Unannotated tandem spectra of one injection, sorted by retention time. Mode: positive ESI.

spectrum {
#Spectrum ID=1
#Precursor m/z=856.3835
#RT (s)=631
#mass/charge|Abundance
70.0652|28
115.0875|19
120.0819|21
217.1313|40
226.1180|349
240.0993|32
244.1210|45
245.1139|212
262.1646|35
355.1656|41
359.1647|25
373.1866|85
387.1662|91
453.1854|39
453.2024|18
470.2181|570
484.2159|43
501.2268|68
501.2564|79
584.2622|23
595.2492|55
610.3089|21
612.2745|553
617.2679|56
617.2894|72
838.3679|56
856.3863|1000
}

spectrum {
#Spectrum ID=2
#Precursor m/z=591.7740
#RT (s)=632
#mass/charge|Abundance
70.0665|1000
84.0478|473
120.0812|562
147.0812|744
181.0994|583
191.0852|560
209.0931|990
217.1286|535
226.1181|901
227.1071|695
239.1136|648
244.1285|698
245.1102|501
245.1345|563
257.1253|583
309.1590|565
337.1472|821
354.1756|920
455.2214|626
456.2031|567
465.1948|663
465.2214|693
466.1993|483
473.2219|668
475.2178|548
582.7717|809
583.2944|607
584.2892|574
}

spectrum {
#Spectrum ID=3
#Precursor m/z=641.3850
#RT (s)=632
#mass/charge|Abundance
86.0984|125
132.1023|44
143.1186|68
171.1104|263
189.1228|164
257.1826|55
302.2089|1000
340.2006|58
362.1511|48
641.3757|33
641.3937|106
}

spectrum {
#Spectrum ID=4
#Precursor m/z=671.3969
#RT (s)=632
#mass/charge|Abundance
86.0967|155
116.0757|34
132.0983|42
173.1290|213
183.1147|61
201.1215|542
219.1324|371
227.0996|61
245.1189|35
292.1292|70
296.1858|35
314.2060|48
331.1715|37
332.1229|50
332.2180|1000
362.1644|47
538.2729|42
541.1706|32
635.1730|34
}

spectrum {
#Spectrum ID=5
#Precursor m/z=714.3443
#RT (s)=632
#mass/charge|Abundance
70.0670|29
199.1068|44
226.1149|19
227.1081|51
263.1378|221
327.1667|18
338.1418|15
348.1196|16
355.1576|49
360.1907|502
362.1714|18
365.1346|21
366.1143|20
452.2238|40
470.2411|39
488.2504|19
696.3156|24
697.3277|34
714.3394|1000
}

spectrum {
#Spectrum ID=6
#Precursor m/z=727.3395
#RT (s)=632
#mass/charge|Abundance
70.0673|71
130.0499|39
147.0750|97
198.1223|40
226.1184|130
227.0984|55
244.1281|1000
452.2156|105
469.2283|138
469.2477|262
727.3394|749
}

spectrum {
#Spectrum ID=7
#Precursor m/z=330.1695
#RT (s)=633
#mass/charge|Abundance
156.0824|49
166.0641|142
167.0724|31
168.0752|22
170.1025|16
180.0805|15
183.0671|12
184.0750|183
185.0860|112
193.1128|12
210.0874|41
211.0968|63
216.1005|66
254.1530|56
298.1482|142
299.1516|369
312.1613|36
330.1690|1000
}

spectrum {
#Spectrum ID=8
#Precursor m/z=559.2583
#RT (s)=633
#mass/charge|Abundance
56.0506|17
70.0686|310
71.0697|94
120.0801|207
121.0822|37
158.1084|42
182.0950|45
185.0923|61
203.1015|545
204.1045|421
244.1212|35
245.1267|52
333.1486|41
333.1679|20
338.1814|61
350.1663|42
350.1818|292
351.1725|240
351.1896|115
417.0939|45
427.1230|46
485.1042|49
541.2341|91
541.2511|26
541.2740|52
559.2521|1000
}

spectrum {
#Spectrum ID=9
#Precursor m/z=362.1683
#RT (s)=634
#mass/charge|Abundance
70.0670|22
110.0934|7
120.0769|10
138.0511|104
152.0197|9
158.0999|21
186.9748|10
217.1306|13
219.1131|54
247.0964|28
265.1107|224
321.0633|13
334.1551|20
344.1309|13
362.1653|1000
}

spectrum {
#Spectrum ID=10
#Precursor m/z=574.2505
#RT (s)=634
#mass/charge|Abundance
70.0679|142
120.0839|112
245.1122|1000
392.1761|124
556.2296|30
}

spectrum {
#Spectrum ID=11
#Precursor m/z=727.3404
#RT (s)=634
#mass/charge|Abundance
70.0674|46
130.0509|39
147.0761|116
226.1186|163
227.1013|70
244.1303|1000
355.1803|47
373.1998|67
452.2152|91
469.2430|623
484.1999|33
727.3345|854
}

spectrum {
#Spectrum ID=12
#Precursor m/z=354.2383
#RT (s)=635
#mass/charge|Abundance
70.0671|699
84.0834|40
108.0452|68
144.0992|1000
144.1074|170
147.0640|53
183.1363|89
211.1322|285
223.1190|130
241.1568|640
271.1729|72
}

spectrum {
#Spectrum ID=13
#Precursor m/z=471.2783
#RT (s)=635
#mass/charge|Abundance
70.0671|485
84.0458|133
86.0971|183
87.0983|77
116.0726|1000
132.1021|167
162.0931|105
188.1104|227
197.1256|480
225.1293|93
227.0997|281
228.1259|63
257.1039|33
259.1559|100
320.1147|111
338.1891|229
340.1859|611
379.1296|202
397.1443|41
453.1182|88
453.1617|44
471.2842|67
}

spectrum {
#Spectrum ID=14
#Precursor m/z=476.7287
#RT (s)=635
#mass/charge|Abundance
70.0663|443
84.0458|384
120.0825|248
129.0665|244
130.0512|245
147.0744|204
181.0955|152
209.0931|98
217.1284|233
217.1438|183
226.1164|1000
240.1022|315
244.1266|687
245.1240|266
257.1241|218
262.1630|92
337.1438|187
337.1701|125
341.1818|522
355.1582|277
372.1732|131
372.1940|240
373.1730|131
391.1834|179
465.2203|195
469.2271|294
470.2387|98
470.2594|245
}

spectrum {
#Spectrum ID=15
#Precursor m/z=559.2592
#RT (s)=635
#mass/charge|Abundance
70.0677|183
71.0687|80
120.0794|196
121.0816|208
157.0959|62
182.1055|101
185.0853|54
202.0951|99
203.1014|1000
204.1060|390
209.0943|58
244.1334|78
312.1293|35
333.1664|136
350.1434|140
350.1687|529
351.1622|84
351.1794|418
397.3145|79
426.2170|92
541.2020|208
541.2611|46
559.2625|783
}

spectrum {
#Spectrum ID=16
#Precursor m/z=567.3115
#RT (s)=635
#mass/charge|Abundance
70.0698|66
86.0940|34
130.0493|109
147.0760|168
183.1488|63
211.1461|38
215.1328|39
227.0898|45
244.1286|1000
322.1683|36
345.0756|37
357.2106|150
549.2358|31
549.2590|31
567.3091|94
}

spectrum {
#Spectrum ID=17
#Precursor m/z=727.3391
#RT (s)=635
#mass/charge|Abundance
70.0675|64
130.0494|33
147.0759|90
198.1238|43
226.1176|215
227.0994|70
244.1291|1000
340.2018|34
355.1537|30
356.1565|30
362.1605|35
373.1918|57
388.1928|63
388.2449|47
434.1915|38
452.2168|102
456.2267|39
469.2388|610
484.2040|90
484.2310|65
581.2927|50
727.3335|932
}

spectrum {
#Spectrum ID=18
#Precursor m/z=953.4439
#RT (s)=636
#mass/charge|Abundance
208.1069|22
209.0878|25
226.1176|106
244.1250|59
245.1306|29
337.1485|30
341.1819|55
342.1633|52
354.1777|143
355.1672|49
372.1880|77
373.1835|123
469.2368|70
470.2334|93
484.2257|22
485.1945|22
501.2344|30
501.2492|32
581.2772|165
582.2892|22
598.2581|44
598.2944|195
709.3258|664
710.3416|90
714.3802|33
745.3629|23
807.4024|33
953.4342|1000
}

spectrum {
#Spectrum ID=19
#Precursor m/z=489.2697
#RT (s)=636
#mass/charge|Abundance
70.0673|227
86.0983|52
91.0571|13
98.0585|29
114.0494|12
116.0701|82
136.0748|348
183.1475|286
211.1434|370
233.1266|372
245.0690|21
261.1236|283
262.1083|22
279.1310|330
305.1476|22
346.2082|21
374.2094|391
376.1821|200
392.2190|43
440.6882|16
471.2560|14
489.2677|1000
}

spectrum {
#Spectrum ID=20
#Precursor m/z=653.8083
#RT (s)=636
#mass/charge|Abundance
70.0660|338
146.0892|182
147.0777|146
181.0958|264
209.0824|142
209.0948|196
217.1305|322
226.1193|328
239.1081|152
240.1001|374
243.1469|212
244.1266|693
245.1148|1000
337.1456|485
338.1340|250
354.1686|156
354.1841|481
355.1538|298
372.1826|218
448.1736|192
465.2076|585
466.1921|179
484.1893|265
525.1943|345
562.2647|215
597.2787|405
597.3054|516
598.2917|461
}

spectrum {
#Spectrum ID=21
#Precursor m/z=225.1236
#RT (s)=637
#mass/charge|Abundance
70.9636|160
77.0378|100
95.0888|74
119.0080|83
123.0542|420
136.0554|44
162.9484|339
164.9673|292
165.0659|195
166.9880|367
190.9987|523
193.0000|1000
209.0261|901
209.0446|219
}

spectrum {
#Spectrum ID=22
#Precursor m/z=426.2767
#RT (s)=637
#mass/charge|Abundance
70.0678|1000
71.0715|185
110.0663|284
116.0648|55
116.0745|55
117.0707|110
117.0818|110
120.0780|297
169.1337|836
170.0952|88
170.1289|66
170.1431|331
183.1422|275
197.1287|998
198.1317|429
223.0473|101
223.1517|51
229.1524|640
230.1397|231
230.1597|257
241.0934|158
266.1292|55
310.2054|536
311.2025|119
311.2187|951
378.1417|263
406.1297|205
408.2057|547
}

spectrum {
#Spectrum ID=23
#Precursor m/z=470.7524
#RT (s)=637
#mass/charge|Abundance
70.0674|337
84.0452|31
115.0902|72
136.0661|353
187.1091|46
226.1140|1000
227.1282|202
233.1227|51
252.1015|107
}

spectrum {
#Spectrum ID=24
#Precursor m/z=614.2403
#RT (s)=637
#mass/charge|Abundance
70.0696|103
185.1673|74
201.1342|39
213.1688|80
229.1491|124
244.1301|255
245.1057|171
258.1130|87
275.1575|610
279.0636|182
282.0183|91
297.0508|258
311.0620|144
348.0931|102
350.1161|153
366.1137|208
367.1035|209
394.1028|1000
394.1230|270
504.1664|61
596.1631|199
596.3035|66
614.2352|405
}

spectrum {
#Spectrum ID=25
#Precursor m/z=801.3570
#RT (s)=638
#mass/charge|Abundance
244.1235|61
286.1285|131
294.1476|133
331.1246|141
340.1451|72
340.1737|72
363.1703|111
387.1841|115
451.2006|165
459.2171|312
459.2355|125
460.2157|1000
461.2049|83
461.2347|334
461.2600|188
461.2737|83
462.2022|271
462.2263|188
462.2534|251
526.2115|178
561.2750|299
570.1977|46
610.2463|96
670.2711|654
765.2866|54
783.3330|571
783.3701|435
792.8373|109
}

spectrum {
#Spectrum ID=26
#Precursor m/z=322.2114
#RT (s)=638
#mass/charge|Abundance
123.0909|35
135.0943|38
149.1101|38
150.1135|29
151.1222|119
163.1217|245
164.1304|158
191.1149|96
208.1362|59
209.1302|29
259.1105|46
276.2050|874
322.2106|1000
}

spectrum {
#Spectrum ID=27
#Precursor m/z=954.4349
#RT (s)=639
#mass/charge|Abundance
226.1189|44
227.0950|47
245.1159|62
337.1443|39
354.1761|86
355.1601|120
355.1805|40
356.1551|35
373.1761|32
374.1838|50
453.2263|35
470.2365|30
502.2300|105
581.2609|68
582.2584|56
583.2526|40
598.2772|74
599.2841|169
691.3080|25
709.2948|41
709.3330|128
710.2999|65
710.3275|156
710.3641|25
711.2947|59
711.3266|94
746.3319|32
954.4421|1000
}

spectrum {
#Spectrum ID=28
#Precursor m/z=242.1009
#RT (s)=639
#mass/charge|Abundance
67.0157|42
84.0487|187
97.9730|101
110.0264|53
138.0210|599
143.0690|61
156.0190|127
196.0868|1000
206.0679|220
}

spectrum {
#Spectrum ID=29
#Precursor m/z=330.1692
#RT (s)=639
#mass/charge|Abundance
70.0670|15
116.0676|19
144.0786|18
146.0631|12
156.0837|68
158.0931|25
166.0669|174
166.0880|13
167.0733|41
168.0838|54
172.0928|13
180.0798|23
184.0757|226
185.0842|158
193.0895|14
198.0828|14
210.0882|72
211.1027|115
216.1023|76
254.1582|104
270.1543|12
282.1429|12
298.1438|200
299.1511|397
330.1698|1000
}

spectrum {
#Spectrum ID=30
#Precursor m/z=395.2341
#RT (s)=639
#mass/charge|Abundance
65.0405|41
72.0818|163
73.0807|66
73.0868|66
86.0938|48
91.0586|147
92.0616|99
119.0436|168
135.0673|119
136.0752|1000
137.0785|751
146.0665|124
171.0881|101
190.1183|71
191.1306|36
213.1165|38
232.1704|78
235.1269|118
235.1483|493
236.1478|711
282.1322|86
282.1496|345
324.2247|185
359.2517|49
377.2627|300
395.2285|664
}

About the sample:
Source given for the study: vinegar
Mass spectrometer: Agilent 5977B,  TripleTOF5600
Material: commercial vinegar
Title: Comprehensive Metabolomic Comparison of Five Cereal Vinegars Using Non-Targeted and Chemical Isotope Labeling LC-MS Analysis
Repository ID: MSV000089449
